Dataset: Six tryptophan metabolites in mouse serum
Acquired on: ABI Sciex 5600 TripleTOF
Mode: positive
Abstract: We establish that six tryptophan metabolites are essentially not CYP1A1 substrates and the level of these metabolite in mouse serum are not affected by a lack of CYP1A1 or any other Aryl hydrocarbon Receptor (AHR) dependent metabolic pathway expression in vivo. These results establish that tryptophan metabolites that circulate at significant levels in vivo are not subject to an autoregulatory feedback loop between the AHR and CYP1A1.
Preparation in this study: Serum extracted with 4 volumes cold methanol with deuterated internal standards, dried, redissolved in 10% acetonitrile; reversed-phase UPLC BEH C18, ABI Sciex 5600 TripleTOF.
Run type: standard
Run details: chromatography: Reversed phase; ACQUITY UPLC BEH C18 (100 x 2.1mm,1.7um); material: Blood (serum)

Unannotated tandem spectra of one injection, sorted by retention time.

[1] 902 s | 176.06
peak_mz | 160.1073
RA | 100

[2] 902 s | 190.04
peak_mz | 102.9531
RA | 100

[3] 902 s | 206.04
peak_mz | 51.0208
RA | 100

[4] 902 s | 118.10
peak_mz | 55.9335 | 57.9335 | 58.0647 | 59.0722 | 59.0761 | 59.9295 | 61.9267 | 71.9311 | 72.9371 | 76.9319 | 89.9379
RA | 8 | 12 | 100 | 9 | 5 | 18 | 8 | 10 | 8 | 10 | 5

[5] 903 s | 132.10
peak_mz | 61.9289 | 62.9282 | 90.9005 | 90.9119 | 103.9559
RA | 32 | 100 | 8 | 6 | 37

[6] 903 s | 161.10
peak_mz | 105.0678 | 114.9583 | 133.0585
RA | 96 | 100 | 27

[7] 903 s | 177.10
peak_mz | 57.9352 | 59.9307 | 65.0375 | 77.0421 | 91.0533 | 93.0277 | 94.9006 | 135.9211 | 135.9368 | 149.0215 | 158.9552
RA | 14 | 9 | 24 | 11 | 17 | 18 | 83 | 50 | 53 | 100 | 23

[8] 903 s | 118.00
peak_mz | 57.9316 | 58.0650 | 59.0731 | 59.9288 | 61.9265 | 72.9354 | 76.9319
RA | 9 | 100 | 18 | 18 | 8 | 6 | 20

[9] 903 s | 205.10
peak_mz | 60.0460 | 123.0781 | 149.0297 | 160.9807
RA | 8 | 100 | 46 | 9

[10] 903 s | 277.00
peak_mz | 71.0848 | 118.9462 | 217.8625 | 235.1582 | 235.1727
RA | 27 | 53 | 24 | 100 | 25

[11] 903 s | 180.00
peak_mz | 97.9397
RA | 100

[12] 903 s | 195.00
peak_mz | 51.0238 | 57.0704 | 65.0397 | 77.0406 | 91.0560 | 93.0329 | 95.0490 | 119.0902 | 121.0277 | 121.0655 | 123.0795 | 139.0355 | 149.0567 | 163.0674 | 163.0756 | 167.0686
RA | 13 | 4 | 15 | 46 | 6 | 27 | 60 | 4 | 74 | 9 | 13 | 17 | 36 | 5 | 17 | 100

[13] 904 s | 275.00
peak_mz | 95.0859 | 125.8695 | 133.9343 | 147.1155 | 215.8659 | 217.1175 | 232.1412 | 233.1499
RA | 27 | 25 | 19 | 27 | 33 | 100 | 76 | 8

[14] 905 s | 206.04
peak_mz | 124.0855
RA | 100

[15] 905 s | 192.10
peak_mz | 192.1851
RA | 100

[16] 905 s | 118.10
peak_mz | 57.9347 | 58.0655 | 59.0715 | 59.9316 | 61.9276 | 76.9313
RA | 7 | 100 | 22 | 50 | 17 | 18

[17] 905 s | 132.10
peak_mz | 61.9270 | 62.9289 | 72.9372 | 90.9035 | 103.9486 | 103.9582
RA | 6 | 100 | 4 | 15 | 10 | 7

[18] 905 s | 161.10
peak_mz | 118.0420 | 128.0604 | 133.0662 | 146.0961
RA | 60 | 31 | 95 | 100

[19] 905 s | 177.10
peak_mz | 55.9346 | 57.9317 | 59.9306 | 65.0375 | 77.0366 | 91.0560 | 93.0318 | 94.8980 | 94.9119 | 121.0275 | 135.9261 | 149.0227 | 159.0808
RA | 7 | 11 | 36 | 26 | 4 | 4 | 13 | 73 | 14 | 15 | 88 | 100 | 12

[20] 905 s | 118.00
peak_mz | 58.0649 | 59.0711 | 59.9300 | 61.9298 | 72.9362 | 76.9333
RA | 100 | 25 | 20 | 10 | 10 | 31

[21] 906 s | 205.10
peak_mz | 55.9324 | 93.0683 | 123.0814 | 149.0265
RA | 6 | 15 | 100 | 14

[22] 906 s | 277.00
peak_mz | 183.0311 | 258.8904
RA | 100 | 89

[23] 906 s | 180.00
peak_mz | 108.0769 | 135.1123
RA | 89 | 100

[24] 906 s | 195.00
peak_mz | 65.0367 | 77.0372 | 93.0343 | 95.0488 | 121.0286 | 123.0791 | 139.0397 | 149.0589 | 163.0818 | 167.0700 | 177.0922
RA | 10 | 35 | 14 | 63 | 60 | 9 | 15 | 44 | 10 | 100 | 19

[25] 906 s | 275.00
peak_mz | 109.8783 | 116.9442 | 127.8872 | 173.1286 | 193.1148 | 212.1696 | 217.1219 | 231.1412 | 232.1488
RA | 7 | 22 | 15 | 9 | 28 | 19 | 100 | 30 | 71

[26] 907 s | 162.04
peak_mz | 70.0637 | 70.0732 | 72.0460 | 73.0280 | 99.9701 | 116.0687 | 126.9693 | 131.0730 | 146.0901
RA | 32 | 5 | 5 | 100 | 15 | 71 | 7 | 20 | 22

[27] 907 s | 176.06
peak_mz | 134.9310 | 160.1150 | 161.1231
RA | 100 | 99 | 60

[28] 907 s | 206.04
peak_mz | 206.1920
RA | 100

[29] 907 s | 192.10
peak_mz | 98.0963
RA | 100

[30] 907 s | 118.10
peak_mz | 58.0648 | 58.9517 | 59.0712 | 59.9303 | 59.9369 | 61.9267 | 72.9357 | 76.9345 | 89.9405
RA | 100 | 4 | 14 | 17 | 5 | 16 | 14 | 31 | 6

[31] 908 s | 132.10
peak_mz | 61.9271 | 62.9289 | 90.9064 | 102.9559 | 103.9565
RA | 9 | 100 | 10 | 8 | 15

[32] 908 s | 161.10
peak_mz | 105.0707 | 118.0734 | 131.0584 | 133.0658 | 145.0741 | 146.0802
RA | 71 | 57 | 60 | 100 | 21 | 84

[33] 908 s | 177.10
peak_mz | 55.9361 | 77.0396 | 94.9000 | 103.0537 | 105.0725 | 135.9267 | 149.0263
RA | 11 | 22 | 100 | 15 | 16 | 86 | 74

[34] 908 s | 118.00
peak_mz | 55.9324 | 57.9299 | 58.0644 | 59.0742 | 59.9292 | 71.9283 | 72.9343 | 76.9321
RA | 5 | 6 | 100 | 16 | 16 | 7 | 9 | 12

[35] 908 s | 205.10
peak_mz | 79.0526 | 91.0560 | 93.0692 | 121.0293 | 121.0965 | 123.0786 | 135.1172 | 149.0264
RA | 20 | 7 | 14 | 12 | 33 | 100 | 35 | 45

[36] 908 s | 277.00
peak_mz | 67.0560 | 183.0329 | 199.0254 | 217.8604 | 231.1819
RA | 87 | 48 | 100 | 26 | 27

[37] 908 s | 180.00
peak_mz | 180.1009
RA | 100

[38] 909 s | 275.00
peak_mz | 57.9385 | 125.8683 | 215.8600
RA | 9 | 19 | 100

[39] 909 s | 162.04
peak_mz | 58.9447 | 70.0608 | 73.0289 | 98.9566 | 116.0700 | 126.9725 | 132.0777 | 146.0974
RA | 6 | 9 | 95 | 18 | 100 | 8 | 17 | 55

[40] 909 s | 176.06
peak_mz | 57.9344 | 146.0964 | 160.1115 | 161.1151
RA | 12 | 77 | 100 | 27

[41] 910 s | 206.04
peak_mz | 73.0307 | 116.0521
RA | 79 | 100

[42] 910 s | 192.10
peak_mz | 119.0502
RA | 100

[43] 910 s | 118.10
peak_mz | 55.9357 | 57.9336 | 58.0644 | 59.0721 | 59.9296 | 61.9274 | 71.9266 | 72.9375 | 76.9312
RA | 14 | 16 | 100 | 22 | 19 | 12 | 5 | 11 | 40

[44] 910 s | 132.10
peak_mz | 62.9287 | 63.9283 | 88.9409 | 90.9032 | 103.9558
RA | 100 | 6 | 4 | 18 | 38

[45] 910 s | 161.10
peak_mz | 117.0649 | 133.0655 | 146.0833 | 161.0971
RA | 80 | 100 | 30 | 31

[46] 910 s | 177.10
peak_mz | 57.9332 | 59.9279 | 59.9325 | 65.0400 | 91.0513 | 94.8995 | 135.9241 | 149.0213
RA | 24 | 12 | 4 | 9 | 10 | 82 | 100 | 84

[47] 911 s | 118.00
peak_mz | 58.0649 | 59.0738 | 59.9287 | 61.9270 | 67.9322 | 72.9344 | 76.9323 | 89.9374
RA | 100 | 21 | 14 | 9 | 5 | 8 | 19 | 4

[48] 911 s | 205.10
peak_mz | 123.0801 | 127.0521 | 128.0604 | 149.0230 | 149.1367
RA | 100 | 16 | 4 | 4 | 13

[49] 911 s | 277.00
peak_mz | 235.8671
RA | 100

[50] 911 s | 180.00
peak_mz | 180.0915
RA | 100

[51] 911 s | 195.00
peak_mz | 50.0140 | 51.0204 | 65.0358 | 77.0367 | 91.0509 | 93.0318 | 95.0497 | 111.0392 | 121.0288 | 137.0966 | 149.0542 | 149.0650 | 152.0634 | 163.0767 | 167.0690 | 177.0941
RA | 6 | 12 | 11 | 45 | 8 | 47 | 65 | 5 | 70 | 10 | 25 | 7 | 11 | 34 | 100 | 9

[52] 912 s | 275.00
peak_mz | 127.8864 | 133.9343 | 215.8671 | 217.0986 | 232.1401
RA | 7 | 8 | 100 | 10 | 10

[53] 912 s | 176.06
peak_mz | 55.9352 | 146.0894 | 149.1093 | 160.1161
RA | 59 | 32 | 32 | 100

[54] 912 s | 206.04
peak_mz | 124.0849
RA | 100

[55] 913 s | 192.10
peak_mz | 105.0709
RA | 100

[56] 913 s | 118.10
peak_mz | 58.0653 | 59.0746 | 59.9291 | 61.9270 | 72.9356 | 76.9326 | 89.9421
RA | 100 | 26 | 12 | 12 | 13 | 13 | 6

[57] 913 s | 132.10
peak_mz | 61.9250 | 61.9334 | 62.9295 | 89.9356 | 90.8993 | 103.9602
RA | 4 | 6 | 100 | 10 | 5 | 27

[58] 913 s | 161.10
peak_mz | 51.0209 | 90.0474 | 145.0701 | 146.0827
RA | 10 | 39 | 66 | 100

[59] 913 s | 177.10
peak_mz | 59.9319 | 65.0385 | 94.9015 | 105.0687 | 121.0261 | 135.9252 | 149.0245 | 159.0782
RA | 7 | 11 | 67 | 13 | 31 | 64 | 100 | 6

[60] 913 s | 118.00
peak_mz | 58.0656 | 59.0714 | 59.9302 | 61.9267 | 71.9324 | 72.9378 | 76.9287 | 89.9410 | 98.9624
RA | 100 | 34 | 39 | 11 | 17 | 17 | 21 | 4 | 4

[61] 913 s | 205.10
peak_mz | 107.0486 | 123.0802 | 149.0249 | 157.2462
RA | 11 | 100 | 4 | 13

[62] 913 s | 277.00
peak_mz | 135.9259 | 183.0274 | 183.0331 | 217.8689
RA | 86 | 40 | 100 | 22

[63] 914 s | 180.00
peak_mz | 108.0837
RA | 100

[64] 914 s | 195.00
peak_mz | 65.0407 | 77.0410 | 89.0605 | 95.0507 | 121.0283 | 123.0797 | 149.0585 | 152.0604 | 167.0718
RA | 6 | 44 | 9 | 83 | 56 | 11 | 47 | 9 | 100

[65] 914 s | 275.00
peak_mz | 127.8833 | 200.8609 | 215.8671 | 217.1195
RA | 15 | 6 | 100 | 6

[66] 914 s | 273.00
peak_mz | 131.0821 | 231.8705
RA | 38 | 100

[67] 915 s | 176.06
peak_mz | 92.9046 | 134.9220
RA | 41 | 100

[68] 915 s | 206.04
peak_mz | 73.0283 | 124.0808
RA | 100 | 78

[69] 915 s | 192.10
peak_mz | 134.1051
RA | 100

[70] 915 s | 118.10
peak_mz | 58.0654 | 59.0723 | 59.0773 | 59.9301 | 61.9267 | 71.9275 | 72.9366 | 76.9308 | 99.9659
RA | 100 | 34 | 5 | 6 | 10 | 8 | 8 | 30 | 7

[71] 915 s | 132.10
peak_mz | 61.9244 | 61.9321 | 62.9277 | 71.9278 | 90.9014 | 103.9558 | 103.9687
RA | 6 | 6 | 100 | 7 | 46 | 38 | 32

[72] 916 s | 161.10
peak_mz | 57.9344 | 77.0403 | 116.0613 | 118.0520 | 133.0655 | 146.0826
RA | 10 | 23 | 38 | 28 | 30 | 100

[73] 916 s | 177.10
peak_mz | 57.9358 | 59.9288 | 65.0429 | 77.0378 | 93.0379 | 94.8989 | 100.9542 | 121.0293 | 128.0644 | 129.0647 | 135.9270 | 149.0224
RA | 22 | 7 | 14 | 5 | 11 | 74 | 6 | 16 | 13 | 13 | 51 | 100

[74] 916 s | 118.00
peak_mz | 57.9336 | 58.0652 | 58.9404 | 59.0724 | 59.9300 | 61.9308 | 72.9364 | 76.9313 | 89.9361
RA | 5 | 100 | 6 | 21 | 19 | 12 | 23 | 18 | 4
